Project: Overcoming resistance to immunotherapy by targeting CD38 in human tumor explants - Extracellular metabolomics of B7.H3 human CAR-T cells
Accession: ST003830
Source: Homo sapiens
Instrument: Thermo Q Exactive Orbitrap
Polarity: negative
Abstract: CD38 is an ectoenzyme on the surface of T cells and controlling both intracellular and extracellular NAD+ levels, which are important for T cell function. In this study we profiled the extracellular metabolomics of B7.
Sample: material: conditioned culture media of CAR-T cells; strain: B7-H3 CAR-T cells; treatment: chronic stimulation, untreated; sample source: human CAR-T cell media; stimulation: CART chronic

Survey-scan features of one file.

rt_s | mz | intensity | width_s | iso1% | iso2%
323 | 91.043 | 1.2e6 | 16 | - | -
323 | 75.008 | 6.3e5 | 36 | - | -
323 | 200.092 | 3.0e5 | 46 | - | -
324 | 130.081 | 2.2e6 | 11 | - | -
324 | 197.056 | 3.4e5 | 38 | - | -
324 | 507.202 | 3.2e5 | 18 | - | -
324 | 330.063 | 2.8e5 | 41 | - | -
325 | 140.035 | 4.8e5 | 15 | - | -
325 | 256.093 | 4.0e5 | 14 | - | -
325 | 236.032 | 3.3e5 | 10 | - | -
325 | 356.079 | 3.2e5 | 10 | - | -
325 | 230.120 | 3.1e5 | 5 | - | -
325 | 139.975 | 3.0e5 | 20 | - | -
326 | 237.124 | 2.2e6 | 95 | - | -
326 | 250.007 | 1.1e6 | 11 | - | -
326 | 188.056 | 1.1e6 | 49 | - | -
326 | 144.030 | 7.7e5 | 26 | - | -
326 | 183.006 | 7.3e5 | 10 | - | -
326 | 448.162 | 7.1e5 | 15 | - | -
326 | 130.069 | 6.0e5 | 13 | - | -
326 | 190.050 | 4.9e5 | 16 | - | -
326 | 288.107 | 4.9e5 | 10 | - | -
326 | 357.046 | 4.6e5 | 22 | - | -
326 | 207.077 | 4.2e5 | 15 | - | -
326 | 170.996 | 3.8e5 | 63 | - | -
326 | 183.029 | 3.7e5 | 24 | - | -
326 | 321.063 | 3.1e5 | 10 | - | -
327 | 302.056 | 2.6e6 | 9 | - | -
327 | 89.021 | 1.5e6 | 9 | - | -
327 | 302.068 | 1.3e6 | 15 | 20 | -
327 | 278.124 | 1.1e6 | 11 | - | -
327 | 111.008 | 1.0e6 | 14 | - | -
327 | 130.079 | 1.0e6 | 15 | - | -
327 | 170.079 | 9.3e5 | 14 | - | -
327 | 130.077 | 5.9e5 | 8 | - | -
327 | 247.062 | 4.9e5 | 13 | - | -
327 | 301.056 | 3.6e5 | 25 | - | -
328 | 328.980 | 1.5e6 | 13 | - | -
328 | 360.065 | 6.6e5 | 29 | - | -
328 | 173.026 | 6.2e5 | 8 | - | -
328 | 99.008 | 5.3e5 | 18 | - | -
328 | 327.984 | 4.6e5 | 14 | - | -
328 | 242.030 | 3.0e5 | 28 | - | -
328 | 156.066 | 3.0e5 | 70 | - | -
328 | 301.072 | 2.9e5 | 14 | - | -
329 | 463.035 | 7.5e5 | 32 | - | -
329 | 91.022 | 4.7e5 | 31 | - | -
329 | 237.061 | 4.7e5 | 9 | - | -
329 | 300.039 | 3.0e5 | 29 | - | -
329 | 461.074 | 3.0e5 | 11 | - | -
331 | 146.045 | 2.2e6 | 54 | - | -
331 | 413.083 | 1.8e6 | 44 | - | -
331 | 103.015 | 1.5e6 | 10 | - | -
331 | 298.989 | 1.0e6 | 7 | - | -
331 | 185.093 | 9.9e5 | 13 | - | -
331 | 154.947 | 6.9e5 | 23 | - | -
331 | 150.023 | 5.0e5 | 24 | - | -
331 | 289.056 | 3.9e5 | 23 | - | -
331 | 238.127 | 3.4e5 | 63 | - | -
331 | 355.135 | 3.3e5 | 11 | - | -
331 | 265.057 | 3.1e5 | 34 | - | -
332 | 263.022 | 2.6e6 | 19 | 12 | -
332 | 131.084 | 2.5e6 | 13 | 7 | -
332 | 257.030 | 1.1e6 | 36 | - | -
332 | 136.101 | 8.4e5 | 14 | - | -
332 | 158.082 | 8.1e5 | 22 | - | -
332 | 194.905 | 7.7e5 | 40 | - | -
332 | 243.066 | 7.4e5 | 17 | - | -
332 | 218.066 | 4.7e5 | 24 | - | -
332 | 389.161 | 3.4e5 | 9 | - | -
332 | 226.075 | 3.4e5 | 8 | - | -
332 | 329.051 | 3.0e5 | 17 | - | -
332 | 327.996 | 2.9e5 | 24 | - | -
332 | 184.025 | 2.8e5 | 18 | - | -
333 | 130.095 | 1.2e6 | 15 | - | -
333 | 165.040 | 6.6e5 | 34 | - | -
333 | 290.982 | 3.3e5 | 15 | - | -
333 | 324.092 | 3.0e5 | 11 | - | -
333 | 165.019 | 2.8e5 | 29 | - | -
333 | 188.077 | 2.7e5 | 21 | - | -
334 | 130.126 | 9.1e5 | 11 | - | -
334 | 160.061 | 6.6e5 | 56 | - | -
334 | 130.105 | 5.3e5 | 15 | - | -
334 | 351.019 | 2.7e5 | 17 | - | -
335 | 244.063 | 2.8e6 | 17 | 12 | -
335 | 130.047 | 1.0e6 | 18 | - | -
335 | 130.100 | 4.6e5 | 11 | - | -
335 | 174.077 | 3.2e5 | 33 | - | -
335 | 157.050 | 3.2e5 | 36 | - | -
336 | 283.163 | 8.4e5 | 17 | - | -
336 | 200.061 | 5.5e5 | 26 | - | -
336 | 230.052 | 3.0e5 | 9 | - | -
336 | 114.019 | 2.7e5 | 31 | - | -
338 | 103.040 | 2.0e6 | 52 | - | -
338 | 685.203 | 2.6e5 | 14 | - | -
339 | 192.048 | 1.5e6 | 8 | - | -
339 | 333.091 | 1.4e6 | 13 | - | -
339 | 390.157 | 8.9e5 | 19 | - | -
339 | 353.049 | 4.3e5 | 10 | - | -
339 | 80.012 | 4.3e5 | 11 | - | -
339 | 372.970 | 2.8e5 | 23 | - | -
340 | 201.057 | 1.9e6 | 33 | - | -
340 | 123.056 | 1.8e6 | 16 | - | -
340 | 187.031 | 1.3e6 | 17 | - | -
340 | 198.149 | 1.0e6 | 18 | - | -
340 | 89.001 | 7.7e5 | 10 | - | -
340 | 162.960 | 3.1e5 | 24 | - | -
341 | 310.096 | 7.8e5 | 85 | - | -
341 | 463.072 | 4.2e5 | 50 | - | -
342 | 100.985 | 2.0e6 | 85 | - | -
342 | 133.031 | 1.8e6 | 5 | - | -
342 | 107.036 | 1.6e6 | 8 | - | -
342 | 217.052 | 1.6e6 | 16 | - | -
342 | 232.924 | 1.4e6 | 5 | - | -
342 | 139.051 | 1.1e6 | 48 | - | -
342 | 145.052 | 9.3e5 | 8 | - | -
342 | 106.041 | 8.9e5 | 5 | - | -
342 | 109.040 | 8.5e5 | 6 | - | -
342 | 132.056 | 8.0e5 | 6 | - | -
342 | 122.967 | 7.9e5 | 5 | - | -
342 | 192.066 | 4.5e5 | 7 | - | -
342 | 173.957 | 4.4e5 | 8 | - | -
342 | 289.101 | 3.5e5 | 8 | - | -
342 | 116.035 | 3.5e5 | 30 | - | -
342 | 231.068 | 3.3e5 | 8 | - | -
342 | 216.056 | 3.2e5 | 8 | - | -
342 | 269.094 | 3.0e5 | 13 | - | -
342 | 166.062 | 2.8e5 | 10 | - | -
343 | 187.012 | 2.8e5 | 11 | - | -
343 | 187.025 | 2.7e5 | 18 | - | -
346 | 90.030 | 3.5e5 | 33 | - | -
347 | 186.054 | 5.5e5 | 16 | - | -
348 | 89.002 | 7.3e5 | 7 | - | -
348 | 186.052 | 4.7e5 | 15 | - | -
349 | 89.021 | 2.9e6 | 20 | - | -
349 | 187.053 | 8.0e5 | 14 | - | -
349 | 89.015 | 5.9e5 | 21 | - | -
350 | 186.036 | 6.6e5 | 16 | - | -
350 | 198.954 | 3.8e5 | 40 | - | -
351 | 89.033 | 4.5e5 | 18 | - | -
351 | 256.028 | 4.1e5 | 33 | - | -
351 | 372.970 | 3.4e5 | 10 | - | -
352 | 155.001 | 6.2e5 | 10 | - | -
352 | 260.082 | 3.0e5 | 22 | - | -
354 | 261.078 | 1.3e6 | 15 | - | -
354 | 258.920 | 4.8e5 | 38 | - | -
355 | 271.974 | 7.7e5 | 19 | - | -
355 | 233.083 | 7.5e5 | 11 | - | -
355 | 130.126 | 6.5e5 | 11 | - | -
355 | 230.052 | 6.2e5 | 16 | - | -
355 | 336.898 | 4.4e5 | 28 | - | -
355 | 155.046 | 4.2e5 | 21 | - | -
355 | 246.033 | 3.8e5 | 17 | - | -
355 | 171.139 | 3.1e5 | 17 | - | -
355 | 314.982 | 2.8e5 | 25 | - | -
355 | 409.024 | 2.8e5 | 23 | - | -
356 | 246.066 | 1.2e6 | 15 | - | -
356 | 287.989 | 1.2e6 | 23 | - | -
356 | 403.068 | 1.1e6 | 22 | - | -
356 | 294.993 | 8.2e5 | 21 | - | -
356 | 198.040 | 7.7e5 | 28 | - | -
356 | 170.079 | 6.2e5 | 13 | - | -
356 | 272.972 | 4.8e5 | 33 | - | -
356 | 123.902 | 4.4e5 | 24 | - | -
356 | 236.008 | 3.5e5 | 14 | - | -
356 | 340.051 | 3.3e5 | 17 | - | -
356 | 216.055 | 3.2e5 | 8 | - | -
356 | 151.051 | 3.2e5 | 24 | - | -
357 | 269.978 | 1.9e6 | 24 | - | -
357 | 348.952 | 8.3e5 | 24 | - | -
357 | 366.963 | 7.8e5 | 16 | 30 | -
357 | 390.157 | 4.7e5 | 9 | - | -
357 | 402.072 | 4.3e5 | 18 | - | -
357 | 394.115 | 4.2e5 | 9 | - | -
357 | 189.003 | 3.6e5 | 30 | - | -
357 | 290.982 | 3.6e5 | 18 | - | -
357 | 299.057 | 3.3e5 | 19 | - | -
357 | 351.019 | 3.0e5 | 14 | - | -
357 | 169.014 | 2.8e5 | 30 | - | -
358 | 306.054 | 2.1e6 | 44 | - | -
358 | 231.048 | 9.5e5 | 23 | - | -
358 | 237.004 | 6.7e5 | 11 | - | -
358 | 289.985 | 5.7e5 | 17 | - | -
358 | 344.975 | 4.5e5 | 23 | - | -
358 | 301.019 | 3.4e5 | 36 | - | -
359 | 116.071 | 2.0e6 | 14 | - | -
359 | 226.996 | 1.1e6 | 13 | - | -
359 | 243.067 | 7.4e5 | 11 | - | -
359 | 267.073 | 7.0e5 | 14 | - | -
359 | 156.103 | 6.1e5 | 10 | - | -
359 | 173.045 | 3.3e5 | 17 | - | -
360 | 131.084 | 2.4e6 | 15 | - | -
360 | 298.989 | 1.2e6 | 10 | - | -
360 | 261.041 | 1.1e6 | 9 | - | -
360 | 222.016 | 8.6e5 | 7 | - | -
360 | 243.031 | 7.1e5 | 34 | - | -
360 | 275.040 | 6.9e5 | 19 | - | -
360 | 154.051 | 6.8e5 | 9 | - | -
360 | 201.040 | 5.2e5 | 18 | - | -
360 | 242.139 | 4.9e5 | 7 | - | -
360 | 106.041 | 4.3e5 | 8 | - | -
360 | 129.017 | 4.0e5 | 42 | - | -
360 | 307.066 | 3.7e5 | 16 | - | -
360 | 132.035 | 3.6e5 | 15 | - | -
360 | 274.061 | 3.5e5 | 11 | - | -
360 | 408.114 | 3.4e5 | 16 | - | -
360 | 222.011 | 3.2e5 | 9 | - | -
360 | 199.072 | 3.2e5 | 22 | - | -
360 | 171.077 | 3.1e5 | 11 | - | -
360 | 347.027 | 2.7e5 | 9 | - | -
362 | 169.061 | 8.8e5 | 45 | - | -
362 | 172.025 | 7.6e5 | 38 | - | -
362 | 367.068 | 6.4e5 | 11 | - | -
362 | 219.077 | 6.1e5 | 47 | - | -
362 | 307.056 | 5.2e5 | 17 | - | -
362 | 228.993 | 5.1e5 | 9 | - | -
362 | 217.082 | 4.5e5 | 25 | - | -
362 | 136.101 | 4.5e5 | 17 | - | -
362 | 215.067 | 4.1e5 | 18 | - | -
362 | 243.061 | 3.4e5 | 11 | - | -
363 | 145.014 | 2.7e6 | 34 | - | -
363 | 187.032 | 2.4e6 | 29 | - | -
363 | 262.097 | 2.3e6 | 13 | 9 | 41
363 | 178.072 | 1.1e6 | 14 | - | -
363 | 337.041 | 9.1e5 | 29 | - | -
363 | 327.100 | 6.7e5 | 29 | - | -
363 | 366.071 | 4.2e5 | 9 | - | -
363 | 269.050 | 4.2e5 | 9 | - | -
363 | 288.052 | 2.7e5 | 21 | - | -
363 | 184.072 | 2.6e5 | 17 | - | -
364 | 130.093 | 2.9e6 | 13 | - | -
364 | 128.071 | 6.6e5 | 22 | - | -
364 | 176.092 | 5.2e5 | 13 | - | -
364 | 130.097 | 4.9e5 | 8 | - | -
364 | 365.090 | 4.1e5 | 13 | - | -
364 | 367.014 | 3.6e5 | 29 | - | -
364 | 148.991 | 2.6e5 | 11 | - | -
364 | 91.031 | 2.6e5 | 10 | - | -
365 | 187.108 | 4.4e5 | 47 | - | -
365 | 206.067 | 3.9e5 | 40 | - | -
366 | 359.079 | 7.6e5 | 26 | - | -
366 | 130.095 | 4.9e5 | 8 | - | -
366 | 375.074 | 4.4e5 | 17 | - | -
366 | 99.020 | 2.8e5 | 13 | - | -
367 | 186.036 | 8.8e5 | 18 | - | -
367 | 236.105 | 2.6e5 | 9 | - | -
367 | 372.970 | 2.6e5 | 18 | - | -
368 | 275.057 | 9.8e5 | 26 | - | -
368 | 364.052 | 6.3e5 | 31 | - | -
368 | 128.030 | 4.2e5 | 6 | - | -
368 | 161.009 | 4.2e5 | 32 | - | -
368 | 190.035 | 3.7e5 | 29 | - | -
368 | 384.028 | 3.1e5 | 23 | - | -
370 | 151.061 | 3.8e5 | 42 | - | -
371 | 385.025 | 8.5e5 | 25 | - | -
371 | 179.056 | 3.5e5 | 42 | - | -
371 | 340.070 | 3.4e5 | 20 | - | -
372 | 233.030 | 6.3e5 | 30 | - | -
372 | 277.056 | 2.7e5 | 34 | - | -
373 | 429.154 | 6.0e5 | 14 | - | -
373 | 141.019 | 4.2e5 | 15 | - | -
373 | 177.040 | 3.2e5 | 26 | - | -
374 | 191.019 | 1.3e6 | 40 | - | -
374 | 186.037 | 8.5e5 | 30 | - | -
374 | 128.030 | 7.1e5 | 9 | - | -
374 | 261.061 | 5.8e5 | 37 | - | -
374 | 100.040 | 4.4e5 | 33 | - | -
374 | 112.988 | 3.3e5 | 33 | - | -
374 | 210.012 | 3.1e5 | 18 | - | -
375 | 298.989 | 1.5e6 | 7 | - | -
375 | 223.008 | 6.3e5 | 9 | - | -
375 | 355.110 | 3.7e5 | 10 | - | -
375 | 113.024 | 3.6e5 | 25 | - | -
375 | 285.085 | 3.5e5 | 16 | - | -
375 | 201.088 | 3.5e5 | 21 | - | -
377 | 225.064 | 1.7e6 | 20 | - | -
377 | 288.040 | 1.1e6 | 28 | - | -
377 | 232.924 | 9.3e5 | 8 | - | -
377 | 89.033 | 5.7e5 | 7 | - | -
377 | 374.115 | 3.4e5 | 9 | - | -
377 | 204.079 | 3.3e5 | 14 | - | -
377 | 307.047 | 2.8e5 | 23 | - | -
377 | 306.083 | 2.7e5 | 14 | - | -
378 | 114.024 | 1.8e6 | 52 | - | -
378 | 116.050 | 1.5e6 | 17 | - | -
378 | 99.008 | 6.3e5 | 32 | - | -
378 | 142.066 | 4.1e5 | 15 | - | -
378 | 925.719 | 3.6e5 | 37 | - | -
378 | 407.172 | 2.9e5 | 9 | - | -
379 | 354.107 | 1.2e6 | 15 | - | -
379 | 302.000 | 6.2e5 | 10 | - | -
379 | 187.060 | 4.0e5 | 17 | - | -
379 | 392.959 | 3.1e5 | 11 | - | -
380 | 192.998 | 2.8e6 | 45 | - | -
380 | 187.052 | 2.5e6 | 28 | - | -
380 | 187.055 | 1.6e6 | 9 | - | -
380 | 322.040 | 7.6e5 | 20 | - | -
380 | 211.008 | 7.6e5 | 52 | - | -
380 | 187.111 | 7.4e5 | 17 | - | -
380 | 187.057 | 5.7e5 | 18 | - | -
380 | 186.056 | 3.3e5 | 20 | - | -
380 | 149.043 | 3.2e5 | 24 | - | -
380 | 190.009 | 3.1e5 | 8 | - | -
381 | 229.082 | 1.6e6 | 41 | - | -
381 | 192.001 | 7.1e5 | 28 | - | -
382 | 321.065 | 1.0e6 | 18 | - | -
382 | 299.068 | 5.9e5 | 17 | - | -
382 | 319.077 | 5.4e5 | 21 | - | -
382 | 89.033 | 5.0e5 | 39 | - | -
382 | 187.073 | 3.3e5 | 7 | - | -
382 | 321.044 | 2.6e5 | 7 | - | -
383 | 187.012 | 4.2e5 | 26 | - | -
385 | 257.077 | 4.2e5 | 22 | - | -
385 | 309.026 | 2.6e5 | 31 | - | -
385 | 128.074 | 2.6e5 | 18 | - | -
386 | 187.034 | 2.1e6 | 14 | - | -
387 | 279.059 | 2.5e6 | 26 | - | -
387 | 225.024 | 1.0e6 | 15 | - | -
387 | 172.018 | 4.3e5 | 23 | - | -
387 | 163.025 | 3.2e5 | 42 | - | -
387 | 297.045 | 3.2e5 | 11 | - | -
387 | 158.061 | 3.0e5 | 35 | - | -
387 | 122.024 | 2.7e5 | 13 | - | -
387 | 232.020 | 2.7e5 | 24 | - | -
388 | 283.068 | 3.5e5 | 36 | - | -
388 | 165.991 | 3.5e5 | 18 | - | -
388 | 430.084 | 3.0e5 | 18 | - | -
388 | 371.120 | 2.7e5 | 14 | - | -
388 | 127.996 | 2.7e5 | 18 | - | -
389 | 121.050 | 2.7e6 | 13 | 5 | -
389 | 303.001 | 3.1e5 | 10 | - | -
390 | 181.071 | 2.9e6 | 13 | 9 | -
390 | 128.040 | 1.1e6 | 31 | - | -
390 | 323.041 | 7.2e5 | 16 | - | -
390 | 147.047 | 4.2e5 | 16 | - | -
390 | 280.063 | 3.6e5 | 17 | - | -
390 | 349.125 | 3.5e5 | 13 | - | -
390 | 224.028 | 3.0e5 | 10 | - | -
390 | 322.045 | 2.8e5 | 9 | - | -
391 | 150.017 | 2.3e6 | 36 | 7 | -
391 | 298.989 | 2.2e6 | 5 | - | -
391 | 307.112 | 1.7e6 | 5 | - | -
391 | 187.109 | 7.4e5 | 5 | - | -
391 | 251.094 | 4.3e5 | 8 | - | -
391 | 340.095 | 4.2e5 | 9 | - | -
391 | 210.038 | 3.3e5 | 10 | - | -
391 | 187.071 | 3.3e5 | 10 | - | -
391 | 190.009 | 2.9e5 | 11 | - | -
391 | 110.036 | 2.8e5 | 15 | - | -
393 | 89.034 | 5.4e5 | 10 | - | -
393 | 240.049 | 3.4e5 | 17 | - | -
395 | 89.002 | 6.3e5 | 12 | - | -
395 | 243.081 | 5.4e5 | 14 | - | -
396 | 89.027 | 2.0e6 | 13 | - | -
397 | 89.030 | 4.2e5 | 14 | - | -
397 | 89.035 | 3.5e5 | 31 | - | -
399 | 202.119 | 5.4e5 | 16 | - | -
401 | 187.033 | 1.0e6 | 12 | - | -
402 | 270.101 | 4.3e5 | 60 | - | -
402 | 194.905 | 3.7e5 | 7 | - | -
403 | 128.030 | 6.9e5 | 17 | - | -
404 | 159.015 | 3.7e5 | 29 | - | -
404 | 366.039 | 2.8e5 | 38 | - | -
405 | 150.042 | 4.0e5 | 14 | - | -
409 | 307.112 | 7.7e5 | 5 | - | -
409 | 107.036 | 6.3e5 | 5 | - | -
409 | 232.924 | 4.8e5 | 5 | - | -
409 | 277.073 | 4.7e5 | 9 | - | -
410 | 306.057 | 4.3e5 | 14 | - | -
411 | 153.030 | 3.6e5 | 19 | - | -
412 | 194.905 | 5.5e5 | 8 | - | -
412 | 227.960 | 3.1e5 | 5 | - | -
415 | 107.036 | 3.3e5 | 7 | - | -
416 | 155.001 | 1.3e6 | 65 | - | -
416 | 146.082 | 8.5e5 | 17 | 11 | -
416 | 231.943 | 2.8e5 | 15 | - | -
416 | 198.954 | 2.7e5 | 30 | - | -
417 | 307.112 | 7.1e5 | 6 | 21 | -
417 | 339.927 | 4.0e5 | 21 | - | -
417 | 333.091 | 3.4e5 | 14 | - | -
417 | 275.995 | 3.2e5 | 16 | - | -
417 | 232.924 | 2.9e5 | 7 | - | -
418 | 90.028 | 1.6e6 | 9 | - | -
419 | 209.949 | 2.4e6 | 14 | 13 | 13
419 | 243.899 | 5.0e5 | 13 | - | -
419 | 240.901 | 4.4e5 | 15 | - | -
419 | 320.969 | 2.9e5 | 14 | - | -
423 | 254.015 | 2.7e6 | 36 | - | -
423 | 257.986 | 2.7e6 | 23 | - | -
423 | 357.938 | 3.0e5 | 22 | - | -
424 | 201.025 | 1.8e6 | 21 | 11 | -
424 | 141.017 | 1.2e6 | 32 | - | -
424 | 236.004 | 5.7e5 | 34 | - | -
424 | 99.006 | 5.4e5 | 37 | - | -
425 | 117.075 | 2.1e6 | 5 | - | -
425 | 217.082 | 6.7e5 | 8 | - | -
425 | 297.990 | 3.4e5 | 22 | - | -
427 | 191.030 | 9.3e5 | 11 | - | -
427 | 364.037 | 8.7e5 | 5 | - | -
428 | 320.062 | 2.9e6 | 5 | 9 | -
